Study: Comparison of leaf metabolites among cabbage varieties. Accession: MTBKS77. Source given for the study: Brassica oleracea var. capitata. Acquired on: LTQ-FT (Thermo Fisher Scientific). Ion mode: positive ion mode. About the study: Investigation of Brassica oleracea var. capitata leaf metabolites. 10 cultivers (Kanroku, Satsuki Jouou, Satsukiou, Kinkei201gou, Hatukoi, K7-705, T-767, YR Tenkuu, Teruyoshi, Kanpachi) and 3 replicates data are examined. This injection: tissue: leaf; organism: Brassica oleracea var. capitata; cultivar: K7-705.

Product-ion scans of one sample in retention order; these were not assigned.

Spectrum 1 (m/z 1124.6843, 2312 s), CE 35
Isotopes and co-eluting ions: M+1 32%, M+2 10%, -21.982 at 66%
994.6323(0.043),995.6421(0.064),1037.6110(0.024),1038.5768(0.033),1065.6285(0.545),1066.5911(1.000),1067.6102(0.023),1096.6382(0.052),1105.7474(0.141),1106.6160(0.210)

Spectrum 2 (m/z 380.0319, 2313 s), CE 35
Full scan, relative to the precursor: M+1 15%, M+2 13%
311.9573(1.000)

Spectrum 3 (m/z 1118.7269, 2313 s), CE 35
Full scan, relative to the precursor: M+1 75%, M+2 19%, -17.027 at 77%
366.3544(0.145),617.1558(0.099),776.2995(0.772),828.9576(0.222),833.5701(0.237),885.3002(0.106),956.3115(1.000),989.4337(0.106),1006.6924(0.144),1048.1560(0.735),1056.5594(0.378),1101.2546(0.285)

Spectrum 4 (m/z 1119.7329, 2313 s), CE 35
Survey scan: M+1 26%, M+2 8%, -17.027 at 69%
485.2369(1.000),560.3306(0.992),583.5002(0.433),610.6838(0.841),796.4739(0.384),833.2650(0.327),886.3728(0.301),956.3324(0.267),958.7247(0.500),971.5997(0.782),990.3300(0.474),1017.9094(0.785),1087.1580(0.857),1091.7399(0.651)

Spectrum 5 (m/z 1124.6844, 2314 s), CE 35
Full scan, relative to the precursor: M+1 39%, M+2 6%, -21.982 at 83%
864.4515(0.021),994.6958(0.051),995.7179(0.063),1037.5917(0.023),1038.5906(0.037),1065.6185(0.558),1066.6273(1.000),1096.7144(0.035),1105.6475(0.118),1106.6248(0.250)

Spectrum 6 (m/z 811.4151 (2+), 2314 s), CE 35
666.1939(0.136),680.1610(0.477),681.1146(0.086),722.6838(0.119),736.6339(1.000),737.4384(0.210),787.8152(0.073),788.4798(0.157),793.1431(0.083),801.8280(0.074),1065.4663(0.072),1164.5636(0.144),1165.5789(0.132),1222.6521(0.051)

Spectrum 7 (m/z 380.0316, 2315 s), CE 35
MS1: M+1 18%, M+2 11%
311.9337(1.000)

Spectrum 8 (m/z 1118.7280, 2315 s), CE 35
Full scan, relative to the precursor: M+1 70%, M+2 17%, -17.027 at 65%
488.3256(0.506),512.3687(0.437),553.2113(0.235),608.9338(0.555),642.0004(0.124),667.0947(0.261),687.9308(0.105),699.9440(0.114),794.3535(0.477),827.2820(0.369),912.3636(0.105),956.4773(1.000),1073.5940(0.359)

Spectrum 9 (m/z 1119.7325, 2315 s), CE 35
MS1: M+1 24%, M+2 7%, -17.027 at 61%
523.2244(0.897),682.4504(0.702),753.3573(0.349),800.0046(0.883),826.6049(0.560),838.9225(0.523),846.9742(0.410),877.7948(0.644),939.7412(0.628),957.3060(0.668),996.5417(0.999),1055.7188(0.722),1073.0566(1.000),1092.0774(0.392)

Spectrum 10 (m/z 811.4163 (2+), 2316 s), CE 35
666.1168(0.125),679.9564(0.271),680.5588(0.327),723.0490(0.078),736.3455(0.367),736.9891(1.000),788.2109(0.185),788.9241(0.067),793.3588(0.095),1065.4701(0.065),1066.4001(0.063),1164.5420(0.127),1165.5719(0.142),1222.5219(0.061)

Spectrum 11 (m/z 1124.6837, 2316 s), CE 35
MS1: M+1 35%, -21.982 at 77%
994.5745(0.041),995.6294(0.060),1038.6357(0.034),1065.6191(0.428),1066.6224(1.000),1067.6375(0.022),1096.6385(0.036),1105.6663(0.084),1106.6455(0.258)

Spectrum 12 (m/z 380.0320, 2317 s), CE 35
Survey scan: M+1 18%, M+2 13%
311.8869(1.000)

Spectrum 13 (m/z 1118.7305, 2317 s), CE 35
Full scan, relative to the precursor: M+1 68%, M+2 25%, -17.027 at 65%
653.2709(0.092),794.2955(0.349),833.1912(0.390),956.5800(1.000),989.3473(0.811),1072.3049(0.243),1090.3734(0.292),1091.6964(0.124)

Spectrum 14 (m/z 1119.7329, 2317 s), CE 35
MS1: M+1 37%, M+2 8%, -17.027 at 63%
529.2898(0.697),777.3858(0.276),827.1589(0.402),833.3936(0.285),891.1857(0.175),896.3663(0.439),908.9877(0.342),948.3816(0.371),960.4261(1.000),965.1241(0.302),975.5302(0.736),1008.7844(0.779),1033.7192(0.233),1092.7517(0.127)

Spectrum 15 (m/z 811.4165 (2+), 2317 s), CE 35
666.1631(0.118),679.8321(0.227),680.5329(0.389),722.3937(0.056),723.0250(0.086),736.6385(1.000),737.4837(0.231),788.1525(0.160),789.0016(0.052),793.2208(0.054),801.9274(0.055),1164.5355(0.114),1165.6049(0.147),1222.6122(0.068)

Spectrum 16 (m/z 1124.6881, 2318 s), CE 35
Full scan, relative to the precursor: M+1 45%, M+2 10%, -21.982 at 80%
863.5303(0.021),994.5790(0.051),995.6665(0.054),1038.6792(0.040),1065.6311(0.566),1066.6013(1.000),1067.7568(0.024),1096.6490(0.032),1105.6416(0.134),1106.6373(0.274)

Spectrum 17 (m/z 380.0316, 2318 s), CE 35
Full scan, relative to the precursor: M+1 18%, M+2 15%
311.9118(1.000)

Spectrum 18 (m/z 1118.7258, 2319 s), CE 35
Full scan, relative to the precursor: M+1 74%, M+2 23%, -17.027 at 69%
591.4517(0.109),610.4983(0.263),671.5973(0.265),815.7338(0.333),833.5233(1.000),912.6086(0.229),935.1025(0.657),956.2266(0.157),962.0824(0.192),995.7449(0.434),1059.6580(0.359)

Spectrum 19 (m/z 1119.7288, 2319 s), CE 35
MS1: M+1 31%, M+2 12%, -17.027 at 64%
501.6733(0.588),609.0271(0.613),747.4402(0.362),760.5751(0.533),948.4344(0.602),954.1760(0.457),957.4833(0.634),962.7500(0.319),971.8749(0.370),990.3718(0.975),1008.2903(0.625),1061.5542(0.608),1075.3732(0.553),1091.7256(1.000)

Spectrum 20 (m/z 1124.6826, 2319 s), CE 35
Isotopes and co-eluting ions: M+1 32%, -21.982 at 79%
863.4330(0.025),864.5079(0.024),994.5972(0.057),995.6868(0.083),1038.6675(0.046),1065.7771(0.883),1066.6621(1.000),1095.5665(0.024),1096.6648(0.049),1105.5786(0.153),1106.5820(0.288)

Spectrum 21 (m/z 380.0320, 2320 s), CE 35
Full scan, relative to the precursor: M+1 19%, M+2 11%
311.9604(1.000)

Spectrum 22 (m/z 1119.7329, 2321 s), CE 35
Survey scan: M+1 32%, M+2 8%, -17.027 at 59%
462.1923(0.256),485.9520(0.287),528.3127(0.406),618.6711(0.347),620.5117(0.380),671.2092(0.390),769.8959(0.296),838.0374(1.000),840.0592(0.665),957.2048(0.913),958.8076(0.270),1060.2747(0.651),1075.9368(0.545),1101.5496(0.422)

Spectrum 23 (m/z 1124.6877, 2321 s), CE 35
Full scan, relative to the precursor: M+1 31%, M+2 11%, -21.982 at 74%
863.4811(0.022),864.5986(0.022),994.6056(0.046),995.6329(0.070),1038.5173(0.043),1065.6923(0.704),1066.6465(1.000),1067.6591(0.023),1095.6401(0.030),1096.7539(0.042),1105.6428(0.165),1106.6929(0.264)

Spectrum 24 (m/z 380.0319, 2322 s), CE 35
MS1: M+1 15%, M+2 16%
311.9141(1.000)

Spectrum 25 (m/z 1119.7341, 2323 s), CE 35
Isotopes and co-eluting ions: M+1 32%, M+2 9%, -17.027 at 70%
452.4595(0.289),519.4420(0.863),608.2271(0.497),671.0073(0.831),691.4977(0.339),768.3434(0.411),834.2953(0.511),835.7059(0.363),948.7607(0.574),957.4181(1.000),1007.2185(0.261),1028.8121(0.365),1075.3293(0.202),1091.4319(0.608)

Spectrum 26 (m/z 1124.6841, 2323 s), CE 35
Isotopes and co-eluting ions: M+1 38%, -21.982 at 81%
863.4780(0.024),994.6201(0.072),995.6467(0.059),1037.6173(0.032),1038.6451(0.025),1065.6531(1.000),1066.6244(0.850),1095.5995(0.033),1096.6575(0.032),1105.6627(0.224),1106.6550(0.203)

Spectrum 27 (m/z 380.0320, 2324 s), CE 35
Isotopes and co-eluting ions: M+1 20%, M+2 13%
311.9237(1.000)

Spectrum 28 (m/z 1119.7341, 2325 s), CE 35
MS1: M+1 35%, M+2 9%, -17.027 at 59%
465.3099(0.595),557.0526(0.844),592.8625(0.467),606.6593(0.331),650.3928(0.364),777.4426(0.429),818.3105(0.453),948.7621(0.365),956.3607(0.719),1009.5437(1.000),1073.5017(0.442),1091.6404(0.357),1101.5974(0.404),1102.6061(0.365)

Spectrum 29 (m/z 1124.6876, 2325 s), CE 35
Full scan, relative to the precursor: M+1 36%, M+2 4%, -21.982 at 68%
994.5723(0.050),995.5782(0.076),1038.6116(0.041),1065.5927(0.608),1066.5934(1.000),1096.6211(0.036),1105.6691(0.141),1106.6150(0.270)

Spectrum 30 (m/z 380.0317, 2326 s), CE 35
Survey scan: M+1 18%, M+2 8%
311.9164(1.000)

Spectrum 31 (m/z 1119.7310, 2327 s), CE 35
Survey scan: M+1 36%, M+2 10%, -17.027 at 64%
509.6572(0.192),588.5961(1.000),664.2670(0.200),763.6351(0.236),813.4779(0.229),828.5383(0.156),877.3472(0.155),880.8741(0.135),916.4326(0.239),932.5043(0.406),948.1512(0.187),957.5415(0.172),1075.7654(0.505),1103.5187(0.099)

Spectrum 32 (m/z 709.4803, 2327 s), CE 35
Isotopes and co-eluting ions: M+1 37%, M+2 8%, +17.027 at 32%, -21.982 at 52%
299.3687(0.025),435.8204(0.032),471.3041(0.030),570.1097(0.032),579.5789(0.030),595.5000(0.022),597.4952(1.000),611.4279(0.037),673.4296(0.021)

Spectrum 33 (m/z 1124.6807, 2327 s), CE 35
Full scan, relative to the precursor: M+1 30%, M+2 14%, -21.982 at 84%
863.5112(0.022),864.5594(0.022),898.5319(0.022),994.5847(0.072),995.5869(0.072),1037.6735(0.035),1038.6975(0.039),1065.6895(0.951),1066.6188(1.000),1067.4841(0.023),1095.5642(0.032),1096.6155(0.043),1105.7698(0.246),1106.6796(0.214)

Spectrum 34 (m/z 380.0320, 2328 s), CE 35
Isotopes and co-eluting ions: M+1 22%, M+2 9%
311.9350(1.000)

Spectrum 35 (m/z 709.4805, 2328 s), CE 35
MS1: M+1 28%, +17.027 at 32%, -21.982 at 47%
317.2218(0.022),407.4968(0.024),448.4890(0.026),449.7409(0.025),453.1007(0.037),499.2463(0.021),537.3093(0.024),541.6047(0.033),579.6103(0.043),596.9410(0.171),597.5746(1.000),610.3935(0.022),611.4080(0.077),691.4783(0.068)

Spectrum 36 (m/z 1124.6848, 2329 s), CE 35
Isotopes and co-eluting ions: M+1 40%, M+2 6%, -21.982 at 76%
864.5465(0.020),994.5574(0.041),995.6079(0.072),1038.6797(0.039),1065.6399(0.559),1066.6379(1.000),1067.6321(0.026),1095.7662(0.021),1096.7595(0.030),1105.6709(0.124),1106.6334(0.262)

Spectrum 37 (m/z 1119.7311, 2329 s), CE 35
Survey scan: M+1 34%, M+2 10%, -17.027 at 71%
500.5944(0.105),605.3563(0.109),649.1241(0.184),776.4984(0.222),801.0720(0.095),878.5021(0.111),891.4099(1.000),892.2549(0.203),946.5167(0.230),1017.8704(0.119),1061.5090(0.124),1073.5691(0.544),1091.8344(0.099),1101.6755(0.181)

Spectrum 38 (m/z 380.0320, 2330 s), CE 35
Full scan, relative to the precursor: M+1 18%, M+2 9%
312.0255(1.000)

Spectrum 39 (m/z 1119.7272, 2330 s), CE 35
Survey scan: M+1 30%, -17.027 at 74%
492.3304(0.542),640.1891(0.576),768.4286(0.336),776.3179(0.602),782.7694(0.279),862.8073(0.882),863.9413(0.534),962.7693(0.548),966.1761(0.393),996.7245(0.899),1028.6041(1.000),1047.7363(0.444),1091.8679(0.861),1101.7000(0.435)

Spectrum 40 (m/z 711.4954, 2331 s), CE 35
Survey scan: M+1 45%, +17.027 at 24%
317.3831(0.021),563.5300(0.049),599.4566(1.000),613.3289(0.063),637.8248(0.025),693.3339(0.071)

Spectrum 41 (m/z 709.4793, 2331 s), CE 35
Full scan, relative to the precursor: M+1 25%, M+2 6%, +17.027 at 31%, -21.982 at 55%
449.4300(0.035),453.2950(0.036),596.4412(0.056),597.5435(1.000),611.4913(0.068),691.4937(0.034)

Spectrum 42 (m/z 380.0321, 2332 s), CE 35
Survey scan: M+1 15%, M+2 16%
311.9339(1.000)

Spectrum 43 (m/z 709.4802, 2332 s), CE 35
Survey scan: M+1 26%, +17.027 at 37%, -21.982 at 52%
471.0970(0.056),523.5520(0.036),575.8508(0.024),595.7725(0.030),596.7034(0.207),597.4891(1.000),611.5034(0.046),620.4951(0.030),691.5316(0.036)

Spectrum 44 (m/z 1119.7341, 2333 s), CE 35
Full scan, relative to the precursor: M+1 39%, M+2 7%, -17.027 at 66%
600.3604(0.193),602.3902(0.432),641.5022(0.184),643.4139(0.156),736.3969(0.549),957.2274(0.288),962.8267(0.388),1088.3113(1.000),1089.6606(0.269),1105.4204(0.937)

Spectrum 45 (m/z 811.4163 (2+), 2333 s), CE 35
666.2006(0.138),680.1667(0.490),681.0170(0.134),722.7234(0.083),723.3497(0.057),736.7274(1.000),737.4426(0.273),788.2578(0.180),789.0362(0.091),793.4465(0.107),1066.5768(0.076),1164.6423(0.109),1165.5200(0.164),1222.6276(0.064)

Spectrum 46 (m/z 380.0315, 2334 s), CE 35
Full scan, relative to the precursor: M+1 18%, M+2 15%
312.0287(1.000)

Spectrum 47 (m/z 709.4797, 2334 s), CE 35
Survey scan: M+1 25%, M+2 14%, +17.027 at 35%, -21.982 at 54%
453.2169(0.025),471.1512(0.056),597.5191(1.000),611.4693(0.067),691.4026(0.031)

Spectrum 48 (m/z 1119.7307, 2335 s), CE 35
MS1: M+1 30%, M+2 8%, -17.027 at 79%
475.4029(0.205),489.3335(0.119),529.3130(0.170),634.2831(0.131),653.3087(0.118),664.2568(0.115),744.9914(0.353),866.7196(0.130),962.9385(0.175),988.5642(0.665),1075.4818(0.177),1076.7336(0.349),1091.8350(0.370),1101.4646(1.000)

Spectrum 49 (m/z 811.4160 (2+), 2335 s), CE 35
666.1565(0.139),679.8077(0.150),680.4522(0.448),722.9557(0.154),736.6948(1.000),737.4788(0.272),788.2338(0.158),788.8931(0.068),793.4646(0.128),1065.4092(0.072),1066.4504(0.063),1164.5869(0.120),1165.5947(0.156),1222.6255(0.078)

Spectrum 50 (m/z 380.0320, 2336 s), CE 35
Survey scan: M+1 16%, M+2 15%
311.9472(1.000)

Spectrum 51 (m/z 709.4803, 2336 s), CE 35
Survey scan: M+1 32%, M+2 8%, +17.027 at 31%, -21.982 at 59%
319.1635(0.025),473.4122(0.022),579.2528(0.021),597.4186(1.000),611.4278(0.070),691.5547(0.027)

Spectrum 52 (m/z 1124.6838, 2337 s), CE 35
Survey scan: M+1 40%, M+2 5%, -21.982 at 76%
899.6652(0.022),994.5378(0.049),995.5872(0.075),1037.7080(0.020),1038.6631(0.038),1065.7924(0.680),1066.6924(1.000),1067.6565(0.024),1096.6989(0.046),1105.6693(0.126),1106.5919(0.273)

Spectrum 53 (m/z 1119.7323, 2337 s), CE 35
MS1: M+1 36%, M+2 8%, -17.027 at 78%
415.0909(0.314),525.6503(0.107),609.5140(0.442),817.2014(0.256),833.1556(0.421),957.3186(1.000),977.3407(0.241),1091.2572(0.319)

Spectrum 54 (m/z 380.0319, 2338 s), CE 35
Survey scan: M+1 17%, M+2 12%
311.8961(1.000)

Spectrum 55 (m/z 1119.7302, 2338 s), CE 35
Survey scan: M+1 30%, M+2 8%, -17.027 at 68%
595.4630(1.000),667.6273(0.357),722.4937(0.427),746.6259(0.614),828.4384(0.271),837.4861(0.643),840.9696(0.557),877.6156(0.170),939.1953(0.414),957.1772(0.299),962.5820(0.833),963.6891(0.557),1061.7908(0.614),1101.5498(0.428)

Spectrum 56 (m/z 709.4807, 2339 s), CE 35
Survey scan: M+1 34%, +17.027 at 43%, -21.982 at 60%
471.3085(0.028),559.3051(0.024),575.3643(0.034),597.4509(1.000),691.3887(0.032)

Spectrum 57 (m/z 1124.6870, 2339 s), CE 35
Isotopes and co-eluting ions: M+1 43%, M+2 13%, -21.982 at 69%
864.5686(0.022),994.5200(0.043),995.5769(0.067),1038.7329(0.036),1065.6233(0.544),1066.6080(1.000),1067.5737(0.028),1096.6028(0.044),1105.6602(0.127),1106.6292(0.242)

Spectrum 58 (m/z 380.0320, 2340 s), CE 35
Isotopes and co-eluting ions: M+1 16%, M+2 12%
311.9593(1.000)

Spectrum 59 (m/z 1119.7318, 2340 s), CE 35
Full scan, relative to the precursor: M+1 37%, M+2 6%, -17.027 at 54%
444.2906(0.458),667.2466(0.598),679.1384(0.408),697.3466(0.703),745.5517(0.426),809.1208(0.301),875.5099(0.202),896.6224(0.319),948.7612(0.437),990.3239(0.822),1002.8540(0.374),1061.3920(0.607),1091.8318(1.000),1101.3792(0.487)

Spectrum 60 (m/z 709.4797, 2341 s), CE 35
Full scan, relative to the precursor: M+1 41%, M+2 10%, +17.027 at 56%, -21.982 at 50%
453.2274(0.023),579.5264(0.032),597.4638(1.000),611.3826(0.038)

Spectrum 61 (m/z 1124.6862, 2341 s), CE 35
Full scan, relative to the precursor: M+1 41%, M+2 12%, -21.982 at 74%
863.5198(0.022),864.5760(0.020),994.6030(0.058),995.7083(0.069),1037.6460(0.025),1038.7168(0.036),1065.6584(0.758),1066.5989(1.000),1095.6323(0.030),1096.6438(0.032),1105.6854(0.166),1106.6567(0.257)

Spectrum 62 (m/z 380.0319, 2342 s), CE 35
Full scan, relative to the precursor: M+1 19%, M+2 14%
311.9611(1.000)

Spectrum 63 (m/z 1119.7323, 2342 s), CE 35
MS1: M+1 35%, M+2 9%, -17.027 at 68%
329.2795(0.141),649.3479(0.100),910.7882(0.492),947.6550(1.000),949.0696(0.332),1004.8413(0.823),1092.8485(0.368)

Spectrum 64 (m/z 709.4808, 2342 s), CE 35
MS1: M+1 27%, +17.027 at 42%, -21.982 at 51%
453.2897(0.025),483.3229(0.023),596.3943(0.064),597.5879(1.000),611.3698(0.122),615.6698(0.039),691.5468(0.077)

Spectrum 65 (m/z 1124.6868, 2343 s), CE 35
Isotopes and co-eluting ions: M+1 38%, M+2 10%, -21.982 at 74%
863.4608(0.030),994.6016(0.063),995.5492(0.064),1037.5988(0.031),1038.6274(0.044),1065.7371(0.894),1066.6162(1.000),1095.6134(0.030),1096.7058(0.032),1105.6465(0.229),1106.6548(0.261)

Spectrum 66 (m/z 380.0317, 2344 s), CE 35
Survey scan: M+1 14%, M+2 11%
311.9101(1.000)

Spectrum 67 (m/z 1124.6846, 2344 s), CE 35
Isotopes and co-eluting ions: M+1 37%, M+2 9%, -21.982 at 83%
994.5415(0.028),995.5808(0.064),1038.5907(0.047),1065.7098(0.419),1066.6392(1.000),1067.7404(0.022),1096.6785(0.043),1105.8934(0.103),1106.6656(0.213)

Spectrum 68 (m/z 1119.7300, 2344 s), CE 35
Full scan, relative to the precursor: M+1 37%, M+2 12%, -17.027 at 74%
648.4117(0.156),769.4110(0.129),788.2957(0.733),841.3993(0.203),878.6431(1.000),896.7026(0.587),945.3992(0.484),954.1755(0.347),957.4158(0.226),962.6093(0.266),1003.1418(0.492),1009.5803(0.423),1061.7881(0.273),1091.7201(0.572)

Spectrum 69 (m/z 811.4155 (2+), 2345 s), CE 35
666.1524(0.120),680.1900(0.500),681.0055(0.128),722.9709(0.146),736.7390(1.000),737.5003(0.283),788.2730(0.147),789.1115(0.082),793.9407(0.102),1065.6201(0.060),1066.5094(0.063),1164.5699(0.155),1165.5946(0.136),1222.5695(0.069)

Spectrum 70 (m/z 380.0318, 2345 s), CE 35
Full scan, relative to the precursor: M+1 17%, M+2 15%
311.9525(1.000)

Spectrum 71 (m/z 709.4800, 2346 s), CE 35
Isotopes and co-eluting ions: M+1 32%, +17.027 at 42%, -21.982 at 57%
597.4194(1.000),611.2943(0.031),691.4046(0.026)

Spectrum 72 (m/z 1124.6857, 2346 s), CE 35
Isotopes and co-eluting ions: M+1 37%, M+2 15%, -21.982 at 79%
864.6405(0.022),994.5928(0.026),995.5916(0.082),1038.6615(0.053),1065.6603(0.314),1066.6287(1.000),1096.5634(0.031),1105.7882(0.083),1106.6503(0.229)

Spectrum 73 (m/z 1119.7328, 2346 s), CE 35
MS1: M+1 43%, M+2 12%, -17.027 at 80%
434.1689(0.149),506.3107(0.430),529.1328(0.250),584.3381(0.288),595.2865(0.330),751.5654(0.351),784.5138(0.165),828.5126(0.662),839.5115(0.119),874.9633(0.621),989.9241(0.444),1075.7321(1.000),1091.5735(0.243),1092.7498(0.391)

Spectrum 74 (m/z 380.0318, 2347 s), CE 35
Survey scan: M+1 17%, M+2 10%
311.9454(1.000)

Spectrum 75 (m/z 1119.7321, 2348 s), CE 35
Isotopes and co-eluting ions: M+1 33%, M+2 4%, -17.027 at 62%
505.3213(0.385),647.0423(0.677),669.1930(0.833),729.1261(0.949),760.6981(0.792),945.3627(0.339),1006.8501(0.690),1008.5415(1.000),1009.3961(0.413),1013.7021(0.821),1076.9668(0.390),1089.7120(0.610),1091.4969(0.978),1101.4019(0.933)

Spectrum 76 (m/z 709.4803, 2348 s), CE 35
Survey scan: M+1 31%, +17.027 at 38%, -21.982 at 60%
397.0338(0.043),453.1183(0.027),471.1871(0.028),505.1898(0.023),547.2543(0.059),579.6380(0.050),593.5251(0.023),597.3888(1.000),599.3751(0.021),611.6072(0.063),691.4504(0.059)

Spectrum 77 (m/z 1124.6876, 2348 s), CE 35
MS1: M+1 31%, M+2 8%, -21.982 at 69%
863.5162(0.026),994.5519(0.068),995.5791(0.089),1037.6357(0.030),1038.6722(0.042),1065.6310(0.970),1066.6454(1.000),1095.6637(0.031),1096.6475(0.041),1105.7034(0.216),1106.6281(0.268)

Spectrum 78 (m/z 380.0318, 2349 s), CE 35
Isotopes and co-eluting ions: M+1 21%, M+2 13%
311.8676(1.000)

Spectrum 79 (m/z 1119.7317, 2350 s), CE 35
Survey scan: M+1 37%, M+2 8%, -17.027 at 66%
506.4333(0.369),583.3719(0.598),768.0128(0.381),769.5145(0.492),783.4585(0.476),841.4752(0.610),876.9410(0.980),956.9935(0.548),965.2986(1.000),994.6656(0.383),1016.9302(0.812),1087.6250(0.622),1089.7114(0.378),1091.7644(0.476)

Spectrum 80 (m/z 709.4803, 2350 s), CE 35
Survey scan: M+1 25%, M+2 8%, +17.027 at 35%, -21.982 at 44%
452.9360(0.031),596.2374(0.041),597.5411(1.000),611.3670(0.051),691.5982(0.097)

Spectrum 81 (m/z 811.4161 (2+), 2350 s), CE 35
666.1924(0.179),680.0545(0.664),680.9858(0.152),722.6949(0.181),736.3247(0.709),737.0645(1.000),788.1910(0.249),793.2173(0.103),793.9600(0.081),801.9156(0.130),1065.4126(0.104),1164.5115(0.282),1165.5271(0.167),1221.5582(0.080)

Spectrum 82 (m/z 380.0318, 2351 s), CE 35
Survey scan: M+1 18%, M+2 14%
311.9401(1.000)

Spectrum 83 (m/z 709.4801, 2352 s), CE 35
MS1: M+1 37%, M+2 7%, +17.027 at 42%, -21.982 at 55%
369.1478(0.032),397.2593(0.024),471.1254(0.029),575.6527(0.036),597.4017(1.000),609.4188(0.028),611.3991(0.120),691.4194(0.037)

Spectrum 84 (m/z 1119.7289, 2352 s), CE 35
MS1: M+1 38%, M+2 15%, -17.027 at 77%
451.3857(0.648),481.2968(0.360),529.0720(0.824),665.2960(0.384),859.2174(0.867),862.4224(0.433),878.7511(0.548),934.5453(0.816),946.4009(0.793),959.4166(0.493),1050.1631(1.000),1063.5718(0.379),1074.6758(0.566),1091.4780(0.479)

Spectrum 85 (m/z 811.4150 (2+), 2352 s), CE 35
666.0438(0.136),680.1132(0.467),680.9924(0.114),722.7321(0.149),728.1015(0.061),736.6642(1.000),737.4534(0.236),788.6129(0.138),793.1912(0.057),794.0894(0.059),1065.4313(0.055),1164.5244(0.102),1165.5621(0.137),1222.6561(0.063)

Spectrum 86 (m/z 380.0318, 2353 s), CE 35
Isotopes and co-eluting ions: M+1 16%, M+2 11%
311.8965(1.000)

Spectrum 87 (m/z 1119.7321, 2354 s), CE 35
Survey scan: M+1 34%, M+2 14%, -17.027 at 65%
529.3661(0.139),571.5156(0.128),669.1091(0.455),914.8280(0.244),955.6259(1.000),957.1606(0.842),981.4141(0.580),990.4000(0.241),1021.4768(0.605),1054.9709(0.563),1061.7388(0.522),1090.2079(0.151),1092.5778(0.367),1101.6174(0.338)

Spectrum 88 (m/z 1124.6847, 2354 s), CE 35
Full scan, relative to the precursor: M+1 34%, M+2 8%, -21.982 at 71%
994.5095(0.067),995.5730(0.063),1037.6548(0.034),1038.6851(0.038),1065.6284(0.831),1066.6169(1.000),1095.5759(0.029),1096.6963(0.034),1105.6464(0.194),1106.6213(0.227)

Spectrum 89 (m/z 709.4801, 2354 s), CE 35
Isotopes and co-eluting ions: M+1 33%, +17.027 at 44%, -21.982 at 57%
339.0828(0.028),380.9666(0.025),427.4727(0.027),453.1979(0.071),467.1750(0.048),471.2643(0.040),487.4655(0.027),596.9379(0.114),597.5897(1.000),611.4550(0.079),615.9767(0.024),638.2988(0.032),673.4194(0.036),691.2943(0.065)

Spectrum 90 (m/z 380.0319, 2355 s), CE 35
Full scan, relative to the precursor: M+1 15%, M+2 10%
311.9746(1.000)

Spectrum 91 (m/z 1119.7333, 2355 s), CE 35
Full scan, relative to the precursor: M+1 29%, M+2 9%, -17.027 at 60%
503.5284(0.315),529.3146(1.000),595.2811(0.448),683.2797(0.395),712.3805(0.709),722.3073(0.467),757.3788(0.587),760.4521(0.434),865.0735(0.307),876.3892(0.408),939.3585(0.303),972.4121(0.681),990.6497(0.697),1092.0577(0.533)
